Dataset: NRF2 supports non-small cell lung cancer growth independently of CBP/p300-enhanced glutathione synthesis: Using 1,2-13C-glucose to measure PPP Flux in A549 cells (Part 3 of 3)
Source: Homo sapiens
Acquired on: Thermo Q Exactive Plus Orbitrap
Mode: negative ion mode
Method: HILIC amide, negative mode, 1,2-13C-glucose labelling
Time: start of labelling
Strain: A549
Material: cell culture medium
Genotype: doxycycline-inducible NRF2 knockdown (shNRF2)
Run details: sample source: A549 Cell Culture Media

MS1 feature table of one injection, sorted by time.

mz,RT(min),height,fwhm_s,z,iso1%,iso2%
185.082,1.98,2.3e5,2,-,-,-
117.020,1.98,2.2e5,2,-,-,-
205.072,1.98,2.2e5,2,-,-,-
169.051,1.98,2.1e5,2,-,-,-
196.062,1.98,2.1e5,1,-,-,-
135.067,1.98,2.0e5,2,-,-,-
210.078,1.98,2.0e5,4,-,-,-
178.061,1.98,1.9e5,4,-,-,-
202.073,1.98,1.9e5,2,-,-,-
190.073,1.98,1.8e5,2,-,-,-
158.046,1.98,1.8e5,1,-,-,-
155.035,1.98,1.8e5,2,-,-,-
156.056,1.98,1.7e5,2,-,-,-
121.040,1.98,1.7e5,2,-,-,-
89.013,1.98,1.7e5,1,-,-,-
158.071,1.98,1.7e5,2,-,-,-
143.035,1.98,1.6e5,1,-,-,-
216.089,1.98,1.5e5,4,-,-,-
108.019,1.98,1.5e5,3,-,-,-
211.073,1.98,1.5e5,1,-,-,-
119.060,1.98,1.4e5,1,-,-,-
160.051,1.98,1.4e5,2,-,-,-
135.055,1.98,1.3e5,2,-,-,-
117.045,1.98,1.3e5,1,-,-,-
164.046,1.98,1.3e5,3,-,-,-
81.045,1.98,1.3e5,4,-,-,-
161.046,1.98,1.3e5,2,-,-,-
237.089,1.98,1.2e5,4,-,-,-
94.040,1.98,1.2e5,3,-,-,-
223.073,1.98,1.2e5,2,-,-,-
115.029,1.98,1.2e5,2,-,-,-
227.105,1.98,1.1e5,4,-,-,-
66.008,1.99,4.7e5,1,-,-,-
117.055,1.99,1.5e5,8,-,-,-
189.077,2.00,1.9e5,1,-,-,-
187.062,2.00,1.6e5,1,-,-,-
119.016,2.00,5.6e5,7,-,-,-
144.056,2.00,3.4e5,2,-,-,-
205.072,2.00,1.7e5,1,-,-,-
67.029,2.00,1.6e5,1,-,-,-
65.997,2.00,1.2e5,1,-,-,-
249.100,2.02,2.9e5,7,-,-,-
127.000,2.03,6.0e5,2,-,-,-
167.877,2.03,1.9e5,3,-,-,-
169.877,2.03,1.4e5,3,-,-,-
236.953,2.03,2.2e5,3,-,-,-
91.029,2.04,1.1e6,1,-,-,-
255.822,2.04,2.3e5,1,-,-,-
257.819,2.04,2.3e5,1,-,-,-
213.879,2.04,1.3e5,1,-,-,-
178.061,2.04,1.2e5,2,-,-,-
94.924,2.04,5.8e5,1,-,-,-
248.843,2.04,2.0e5,2,-,-,-
230.035,2.04,1.1e5,2,-,-,-
119.946,2.05,2.6e5,3,-,-,-
311.169,2.05,1.7e5,10,-,-,-
266.115,2.05,8.7e5,3,1,15,-
209.948,2.05,7.2e5,2,1,16,13
310.036,2.05,2.4e5,2,1,15,-
182.929,2.06,1.0e6,2,1,12,41
231.027,2.06,8.8e5,6,1,11,36
213.017,2.06,6.2e5,5,1,9,49
130.991,2.06,5.2e5,4,-,-,-
174.963,2.06,1.7e5,2,-,-,-
431.229,2.06,1.5e5,3,-,-,-
300.067,2.06,1.1e5,3,-,-,-
135.894,2.06,1.5e6,2,-,-,-
116.927,2.06,1.4e6,2,-,-,-
132.899,2.06,7.3e5,2,-,-,-
176.843,2.06,6.5e5,9,-,-,-
155.910,2.06,6.3e5,3,-,-,-
157.907,2.06,5.3e5,2,-,-,-
137.891,2.06,4.7e5,2,-,-,-
178.842,2.06,4.5e5,10,-,-,-
197.807,2.06,3.1e5,10,-,-,-
248.849,2.06,2.2e5,2,-,-,-
160.935,2.06,2.1e5,2,-,-,-
124.990,2.06,2.1e5,6,-,-,-
220.970,2.06,2.0e5,9,-,-,-
162.842,2.06,1.6e5,4,-,-,-
159.905,2.06,1.4e5,2,-,-,-
156.911,2.06,1.4e5,2,-,-,-
222.968,2.06,1.2e5,10,-,-,-
138.889,2.06,1.2e5,2,-,-,-
321.024,2.07,1.1e5,4,-,-,-
160.841,2.07,3.4e5,8,-,-,-
103.972,2.07,2.4e5,2,-,-,-
132.953,2.07,2.0e5,10,-,-,-
96.968,2.07,1.6e5,9,-,-,-
94.924,2.08,1.6e6,3,-,-,-
286.912,2.08,5.9e5,6,-,-,-
272.883,2.08,1.3e5,2,-,-,-
76.953,2.08,1.2e5,8,-,-,-
210.931,2.09,1.6e6,6,-,-,-
116.927,2.09,9.4e5,3,-,-,-
346.872,2.09,9.0e5,8,-,-,-
123.901,2.09,3.4e5,11,-,-,-
180.839,2.09,3.4e5,9,-,-,-
195.810,2.09,2.7e5,10,-,-,-
178.839,2.09,2.6e5,9,-,-,-
232.924,2.09,2.5e5,6,-,-,-
116.971,2.09,1.9e5,11,-,-,-
471.943,2.09,1.5e5,2,-,-,-
100.932,2.09,1.1e5,3,-,-,-
130.040,2.09,1.5e6,1,1,6,-
131.035,2.09,1.4e6,1,-,-,-
124.051,2.09,1.3e6,2,1,5,-
133.051,2.09,1.3e6,1,-,-,-
120.056,2.09,1.3e6,1,1,5,-
157.051,2.09,1.2e6,1,1,9,-
118.040,2.09,1.0e6,1,1,6,-
159.067,2.09,1.0e6,1,1,8,-
171.067,2.09,9.8e5,1,1,13,-
186.078,2.09,9.3e5,1,1,8,-
121.051,2.09,9.2e5,1,-,-,-
163.062,2.09,9.1e5,2,1,8,5
92.024,2.09,8.4e5,1,-,-,-
147.067,2.09,8.0e5,1,-,-,-
105.045,2.09,7.2e5,1,-,-,-
348.870,2.09,6.9e5,8,-,-,-
148.051,2.09,6.9e5,1,-,-,-
172.062,2.09,5.8e5,1,-,-,-
136.051,2.09,5.8e5,1,-,-,-
116.024,2.09,5.5e5,1,-,-,-
96.055,2.09,5.2e5,1,-,-,-
144.056,2.09,5.1e5,1,-,-,-
153.868,2.09,5.0e5,10,-,-,-
122.035,2.09,4.6e5,2,-,-,-
90.009,2.09,4.5e5,1,-,-,-
173.082,2.09,4.4e5,1,-,-,-
134.035,2.09,4.3e5,1,-,-,-
198.078,2.09,4.3e5,1,-,-,-
213.089,2.09,4.0e5,1,-,-,-
200.094,2.09,3.9e5,1,-,-,-
177.077,2.09,3.9e5,2,-,-,-
146.071,2.09,3.8e5,1,-,-,-
175.062,2.09,3.8e5,1,-,-,-
150.066,2.09,3.7e5,1,-,-,-
225.089,2.09,3.5e5,2,-,-,-
161.082,2.09,3.4e5,1,-,-,-
108.055,2.09,3.4e5,1,-,-,-
183.067,2.09,3.3e5,1,-,-,-
134.071,2.09,3.2e5,1,-,-,-
138.066,2.09,3.1e5,2,-,-,-
210.078,2.09,3.1e5,1,-,-,-
155.865,2.09,3.1e5,10,-,-,-
184.062,2.09,2.9e5,1,-,-,-
288.909,2.09,2.8e5,6,-,-,-
187.062,2.09,2.7e5,1,-,-,-
237.089,2.09,2.7e5,1,-,-,-
212.094,2.09,2.6e5,1,-,-,-
162.066,2.09,2.6e5,1,-,-,-
189.077,2.09,2.6e5,2,-,-,-
202.073,2.09,2.6e5,1,-,-,-
190.073,2.09,2.5e5,1,-,-,-
185.083,2.09,2.4e5,1,-,-,-
135.066,2.09,2.4e5,2,-,-,-
149.046,2.09,2.3e5,2,-,-,-
174.078,2.09,2.2e5,1,-,-,-
160.062,2.09,2.1e5,1,-,-,-
142.040,2.09,2.1e5,1,-,-,-
169.051,2.09,2.1e5,1,-,-,-
158.046,2.09,2.0e5,1,-,-,-
196.062,2.09,2.0e5,1,-,-,-
188.093,2.09,2.0e5,1,-,-,-
161.046,2.09,2.0e5,1,-,-,-
158.071,2.09,1.9e5,1,-,-,-
216.089,2.09,1.9e5,1,-,-,-
204.089,2.09,1.9e5,1,-,-,-
162.078,2.09,1.9e5,1,-,-,-
104.024,2.09,1.8e5,1,-,-,-
108.019,2.09,1.8e5,2,-,-,-
239.105,2.09,1.8e5,1,-,-,-
160.051,2.09,1.8e5,1,-,-,-
119.060,2.09,1.7e5,1,-,-,-
214.073,2.09,1.7e5,1,-,-,-
227.105,2.09,1.7e5,1,-,-,-
156.056,2.09,1.7e5,1,-,-,-
117.020,2.09,1.6e5,1,-,-,-
143.035,2.09,1.6e5,1,-,-,-
191.093,2.09,1.6e5,1,-,-,-
121.040,2.09,1.6e5,1,-,-,-
89.013,2.09,1.5e5,1,-,-,-
252.100,2.09,1.5e5,1,-,-,-
199.073,2.09,1.4e5,1,-,-,-
228.089,2.09,1.3e5,2,-,-,-
173.046,2.09,1.3e5,1,-,-,-
205.072,2.09,1.3e5,4,-,-,-
278.116,2.09,1.3e5,2,-,-,-
201.089,2.09,1.3e5,2,-,-,-
241.084,2.09,1.3e5,1,-,-,-
224.094,2.09,1.3e5,1,-,-,-
182.047,2.09,1.3e5,2,-,-,-
135.055,2.09,1.2e5,2,-,-,-
243.100,2.09,1.2e5,3,-,-,-
187.073,2.09,1.2e5,1,-,-,-
264.100,2.09,1.2e5,1,-,-,-
223.073,2.09,1.2e5,2,-,-,-
230.105,2.09,1.2e5,1,-,-,-
229.084,2.09,1.1e5,2,-,-,-
